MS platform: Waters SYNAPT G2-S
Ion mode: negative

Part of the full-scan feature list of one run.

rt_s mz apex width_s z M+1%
19 713.425 5.4e2 52 - -
36 178.887 4.3e4 14 1 2
36 203.935 7.7e3 17 - -
36 180.930 2.2e3 14 - -
36 114.947 2.1e3 14 - -
36 182.928 1.4e3 14 - -
36 83.037 1.3e3 14 - -
36 182.881 1.2e3 14 - -
36 237.094 1.1e3 14 - -
36 116.944 1.1e3 14 - -
39 121.039 9.1e2 12 - -
48 267.144 5.0e2 26 - -
54 421.210 2.9e3 14 - -
54 353.193 1.3e3 14 - -
57 441.233 5.3e2 14 - -
57 397.212 5.2e2 17 1 41
74 425.241 4.3e2 15 - -
196 180.997 3.4e2 29 - -
199 225.017 4.8e2 226 - -
202 313.159 4.8e2 257 - -
210 367.218 5.5e2 90 1 30
213 343.202 3.7e2 105 - -
213 408.172 3.2e2 92 - -
216 341.189 1.3e3 212 - -
216 788.910 4.1e2 315 - -
216 791.421 3.4e2 108 - -
219 502.288 9.8e2 110 - -
222 351.209 3.7e2 162 - -
225 284.264 7.9e2 119 - -
225 473.257 5.4e2 87 1 49
225 466.283 4.3e2 90 - -
225 716.417 3.4e2 58 - -
228 353.203 8.8e2 206 - -
228 421.208 3.5e2 130 - -
231 381.160 4.0e2 49 - -
231 805.341 3.8e2 145 - -
236 307.188 7.0e2 131 1 25
236 313.165 4.1e2 35 - -
236 457.294 3.8e2 113 - -
239 737.425 3.8e2 229 - -
239 1063.544 3.2e2 44 - -
242 235.102 1.4e3 116 - -
242 279.229 4.3e2 72 - -
242 342.190 3.3e2 145 - -
245 283.261 3.0e3 127 - -
245 255.232 1.6e3 145 1 19
245 477.299 4.4e2 104 1 44
245 371.230 3.8e2 145 - -
245 311.216 3.2e2 145 - -
248 515.299 4.5e2 90 1 47
248 741.435 3.9e2 116 - -
254 967.573 5.0e2 131 - -
254 379.142 4.4e2 90 - -
254 310.169 3.9e2 206 - -
257 207.144 3.6e2 652 - -
260 505.305 5.4e2 107 - -
260 491.331 3.4e2 90 - -
265 941.559 5.6e2 289 - -
265 491.316 4.9e2 110 - -
268 713.423 1.9e3 655 - -
274 341.099 3.8e2 130 - -
280 161.021 3.8e2 38 - -
286 412.175 4.0e2 139 - -
294 267.144 4.0e2 296 - -
294 554.227 3.5e2 32 - -
300 313.169 3.3e2 26 - -
306 714.426 8.6e2 614 - -
309 277.143 3.8e2 67 - -
315 966.573 5.8e2 270 - -
329 805.344 4.2e2 15 1 53
338 949.587 6.2e2 277 - -
338 289.138 3.8e2 137 - -
341 356.156 4.5e2 35 - -
341 741.438 4.2e2 136 - -
352 967.578 3.8e2 119 - -
355 383.340 3.8e2 87 - -
358 791.425 5.2e2 192 1 46
361 212.984 4.3e2 67 - -
361 425.347 3.3e2 128 - -
370 381.161 4.3e2 127 - -
373 962.563 3.9e2 358 - -
387 805.348 4.6e2 219 - -
409 1064.553 4.0e2 75 - -
425 126.916 3.8e2 533 - -
428 788.922 3.4e2 47 - -
438 740.437 9.8e2 413 - -
451 950.591 4.1e2 264 - -
451 741.448 4.0e2 41 - -
454 736.425 8.4e2 329 1 48
454 241.048 4.1e2 261 - -
457 715.421 7.5e2 526 - -
457 639.407 4.3e2 84 1 52
463 1063.552 4.5e2 321 - -
467 966.582 6.4e2 152 - -
479 949.593 5.9e2 70 - -
479 716.423 3.8e2 232 - -
489 791.431 5.5e2 130 - -
492 598.470 3.4e2 90 - -
502 1063.563 4.3e2 38 - -
511 741.443 4.7e2 165 - -
518 171.955 6.9e2 347 - -
518 942.570 3.5e2 38 - -
521 837.414 1.1e3 261 - -
525 1064.560 3.8e2 137 - -
525 554.233 3.8e2 46 - -
525 313.165 3.4e2 29 - -
528 941.565 5.8e2 84 - -
531 131.023 3.6e2 69 - -
534 791.431 4.9e2 63 - -
537 838.417 6.7e2 171 1 38
540 341.197 6.9e2 64 - -
554 335.220 4.7e2 55 - -
554 788.914 4.1e2 101 - -
557 221.160 6.6e2 17 - -
560 473.263 4.0e2 191 1 47
560 313.199 3.3e2 84 - -
566 243.971 5.0e2 331 - -
575 581.493 5.9e2 90 - -
575 257.044 3.8e2 248 - -
578 173.090 3.9e2 73 - -
583 942.566 4.1e2 61 - -
592 962.569 3.7e2 222 1 63
595 341.201 6.7e2 32 - -
601 736.428 8.6e2 254 1 38
604 737.429 3.8e2 274 - -
618 724.455 4.0e2 148 - -
621 737.435 3.4e2 90 - -
624 197.970 3.9e2 253 - -
630 1064.558 4.3e2 139 - -
641 741.441 5.2e2 286 - -
650 791.431 6.3e2 125 1 40
656 216.051 4.2e2 293 - -
662 201.044 5.6e2 174 - -
665 640.585 6.8e2 69 - -
702 949.598 6.6e2 58 - -
705 805.347 4.7e2 232 - -
711 967.582 3.7e2 128 - -
714 838.421 6.8e2 24 - -
778 226.804 3.3e2 32 - -
786 949.600 4.2e2 29 - -
792 967.578 3.4e2 113 - -
801 258.055 4.1e2 38 - -
804 266.152 1.1e3 148 - -
804 327.178 9.7e2 547 - -
804 343.206 4.3e2 15 - -
804 218.988 3.5e2 43 - -
804 479.353 3.4e2 15 - -
804 431.174 3.4e2 75 - -
807 407.172 1.4e3 98 1 22
807 341.193 1.3e3 55 1 27
807 384.182 1.2e3 38 1 27
807 307.191 9.3e2 24 - -
807 788.909 8.3e2 160 - -
807 337.199 8.3e2 40 - -
807 381.232 7.2e2 52 - -
807 367.221 6.4e2 29 - -
807 379.259 6.4e2 15 - -
807 397.214 6.1e2 38 - -
807 279.163 5.7e2 289 - -
807 395.248 4.8e2 12 - -
807 371.231 4.0e2 73 - -
807 333.130 3.6e2 35 - -
807 473.287 3.5e2 29 - -
807 283.191 3.4e2 63 - -
807 571.310 3.3e2 61 - -
810 221.087 1.4e3 87 1 20
810 941.562 6.7e2 328 - -
810 475.151 3.5e2 49 - -
810 231.936 3.5e2 69 - -
810 737.431 3.5e2 61 - -
815 515.300 1.2e3 40 1 36
815 381.219 6.6e2 116 - -
815 477.301 5.9e2 38 - -
815 503.296 5.1e2 17 - -
815 585.325 4.4e2 52 - -
815 267.146 4.4e2 53 - -
815 353.131 4.1e2 189 - -
815 339.246 3.8e2 61 - -
815 569.302 3.6e2 38 - -
815 669.414 3.5e2 43 - -
818 235.103 2.8e3 46 - -
818 465.281 1.8e3 104 1 27
818 299.255 1.1e3 96 - -
818 491.313 8.7e2 24 - -
818 353.191 7.8e2 206 - -
818 505.324 7.2e2 21 - -
818 724.446 5.4e2 58 - -
818 207.073 5.2e2 49 - -
818 343.202 4.9e2 174 - -
818 473.282 4.0e2 174 - -
818 487.280 3.7e2 102 - -
821 355.147 3.3e3 21 1 30
821 381.159 1.1e3 41 - -
821 473.258 1.0e3 160 - -
821 1063.550 8.8e2 163 1 71
821 505.307 8.3e2 49 1 39
821 457.294 5.8e2 104 - -
821 503.292 5.4e2 70 - -
821 669.406 4.9e2 38 - -
821 411.329 4.5e2 35 - -
821 716.425 4.2e2 41 - -
821 431.166 4.0e2 140 - -
821 311.216 3.9e2 169 - -
821 544.278 3.7e2 81 - -
821 251.132 3.5e2 29 - -
821 335.180 3.5e2 166 - -
821 341.260 3.5e2 38 - -
821 841.496 3.5e2 93 - -
821 322.206 3.4e2 99 - -
824 265.148 8.1e3 379 - -
824 383.176 4.6e3 46 1 37
824 255.232 2.0e3 35 1 14
824 281.246 1.8e3 58 1 21
824 279.161 9.5e2 350 - -
824 658.352 8.8e2 40 1 49
824 337.197 8.7e2 347 - -
824 297.239 8.6e2 191 - -
824 627.410 7.0e2 32 - -
824 533.353 6.5e2 29 1 52
824 683.372 5.1e2 69 - -
824 519.342 4.9e2 46 - -
824 684.376 4.8e2 58 - -
824 421.208 4.6e2 82 - -
824 737.494 4.6e2 32 - -
824 631.449 4.4e2 52 - -
824 367.272 4.3e2 72 - -
824 395.229 4.3e2 70 - -
824 612.351 4.1e2 38 - -
824 183.017 3.8e2 142 - -
824 487.275 3.8e2 169 - -
824 287.219 3.8e2 64 - -
824 395.301 3.7e2 58 - -
824 315.248 3.5e2 81 - -
824 641.331 3.5e2 52 - -
824 433.313 3.3e2 18 - -
824 336.219 3.3e2 15 - -
824 412.174 3.3e2 21 - -
824 777.469 3.2e2 40 - -
827 283.262 3.7e3 40 1 21
827 709.506 1.9e3 67 1 51
827 341.188 1.1e3 67 - -
827 383.339 8.1e2 49 - -
827 491.329 7.9e2 38 1 39
827 369.289 7.7e2 43 - -
827 773.424 6.4e2 61 - -
827 279.230 5.4e2 195 - -
827 180.121 5.3e2 76 - -
827 474.261 5.2e2 52 - -
827 283.187 4.9e2 73 - -
827 598.465 4.9e2 58 - -
827 382.164 4.7e2 35 - -
827 395.373 4.5e2 87 - -
827 749.474 4.3e2 61 1 61
827 237.112 4.2e2 101 - -
827 397.352 4.2e2 41 - -
827 489.297 3.8e2 69 - -
827 395.244 3.8e2 50 - -
827 623.529 3.8e2 41 - -
827 313.197 3.7e2 64 - -
827 600.483 3.6e2 46 - -
827 369.163 3.4e2 58 - -
827 527.281 3.3e2 49 - -
827 267.158 3.3e2 116 - -
827 686.379 3.2e2 49 - -
830 837.408 3.0e3 139 1 54
830 723.520 1.7e3 67 1 63
830 940.564 7.7e2 426 - -
830 716.539 6.8e2 17 - -
830 730.382 6.7e2 64 1 53
830 791.427 6.6e2 344 - -
830 653.452 6.0e2 61 - -
830 313.160 5.6e2 104 - -
830 381.180 3.9e2 52 - -
830 409.294 3.8e2 130 - -
830 680.566 3.8e2 52 - -
830 377.258 3.8e2 181 - -
830 495.413 3.7e2 67 - -
830 572.394 3.5e2 64 - -
830 323.181 3.3e2 119 - -
830 745.501 3.3e2 38 - -
833 726.567 1.6e3 20 1 42
833 479.348 6.3e2 40 - -
833 717.542 5.2e2 12 - -
833 613.353 4.8e2 84 - -
833 397.210 4.8e2 119 - -
833 950.591 4.4e2 460 - -
833 765.511 4.4e2 29 - -
833 942.559 4.3e2 213 - -
833 794.545 4.1e2 61 - -
833 365.141 3.5e2 171 - -
836 772.421 8.6e2 58 - -
836 425.345 6.4e2 49 - -
836 668.468 5.7e2 58 - -
836 397.315 5.5e2 40 - -
836 628.413 4.7e2 24 - -
836 697.500 3.8e2 67 - -
836 253.145 3.3e2 116 - -
836 774.419 3.2e2 44 - -
839 737.533 1.8e3 58 1 60
839 499.335 4.8e2 76 - -
839 763.545 4.4e2 58 - -
839 821.559 4.2e2 73 - -
839 423.402 3.9e2 17 - -
839 724.453 3.7e2 20 - -
839 639.434 3.6e2 38 - -
844 939.561 1.3e3 426 - -
844 481.400 6.2e2 81 - -
844 628.511 4.9e2 29 - -
844 443.280 4.4e2 90 - -
844 764.543 3.6e2 29 - -
847 637.542 6.2e3 17 1 41
847 627.515 1.5e3 17 1 41
847 639.402 1.2e3 61 1 47
847 640.542 6.7e2 15 - -
847 439.358 5.8e2 58 - -
847 789.549 5.3e2 81 - -
847 453.372 4.7e2 66 - -
847 766.513 3.5e2 49 - -
850 692.486 5.6e2 101 - -
850 467.385 5.3e2 61 - -
850 565.482 3.3e2 53 - -
853 681.479 1.6e3 69 1 42
853 740.582 1.4e3 15 1 62
853 581.487 1.4e3 66 - -
853 730.554 7.2e2 21 - -
853 194.053 3.5e2 212 - -
853 809.556 3.2e2 76 - -
856 667.464 1.2e3 58 - -
856 714.566 9.5e2 44 1 62
856 682.547 5.8e2 52 - -
856 411.367 5.8e2 66 - -
856 517.359 4.4e2 61 - -
856 672.521 4.3e2 49 - -
856 561.451 4.0e2 61 - -
856 563.466 3.6e2 38 - -
856 291.075 3.4e2 197 - -
856 721.502 3.3e2 72 - -
856 782.548 3.2e2 50 - -
859 640.578 1.2e3 58 1 48
859 599.487 6.4e2 87 1 56
859 341.195 5.6e2 32 - -
859 203.064 4.9e2 169 - -
859 693.480 4.9e2 93 - -
859 878.586 4.3e2 47 - -
859 509.427 4.2e2 73 - -
859 173.088 4.1e2 61 - -
859 529.394 3.5e2 66 - -
862 367.345 5.3e2 72 - -
862 344.125 5.2e2 169 - -
862 175.967 3.8e2 303 - -
862 114.999 3.8e2 152 - -
862 249.115 3.2e2 84 - -
865 695.492 1.9e3 67 1 52
865 654.553 6.5e2 29 - -
865 582.487 6.4e2 58 - -
865 765.542 6.4e2 20 - -
865 138.029 6.3e2 226 - -
865 381.360 4.8e2 67 - -
865 765.505 4.2e2 18 - -
865 737.497 4.1e2 47 - -
865 367.204 3.5e2 125 - -
865 571.460 3.3e2 50 - -
868 754.594 3.4e3 43 1 54
868 744.569 1.2e3 43 1 63
868 691.483 1.1e3 82 - -
868 698.576 8.6e2 46 1 50
868 822.572 7.6e2 32 - -
868 795.528 4.6e2 142 - -
868 771.584 3.9e2 23 - -
868 656.530 3.7e2 41 - -
868 611.520 3.6e2 99 - -
873 728.581 2.9e3 46 - -
873 765.560 1.5e3 46 - -
873 666.554 7.9e2 43 - -
873 696.561 7.8e2 40 1 45
873 808.556 5.6e2 52 1 45
873 752.551 4.0e2 58 - -
876 718.554 9.0e2 49 1 58
876 705.490 5.0e2 98 1 66
876 471.307 4.4e2 96 - -
876 485.322 4.2e2 104 - -
876 194.088 4.1e2 215 - -
879 609.515 3.2e3 78 1 42
879 879.586 3.4e2 29 - -
879 712.551 3.4e2 70 - -
879 237.081 3.4e2 160 - -
879 753.486 3.3e2 128 - -
882 668.568 1.3e3 29 1 41
882 729.583 1.1e3 58 - -
882 477.442 6.2e2 21 - -
882 756.601 4.8e2 18 - -
882 686.537 3.4e2 40 - -
885 712.588 1.9e3 38 1 58
885 768.609 1.6e3 23 1 52
885 751.547 8.2e2 55 - -
885 702.558 7.2e2 38 - -
885 758.582 6.8e2 41 1 70
885 840.494 4.2e2 142 - -
885 836.586 3.6e2 23 - -
885 780.568 3.4e2 29 - -
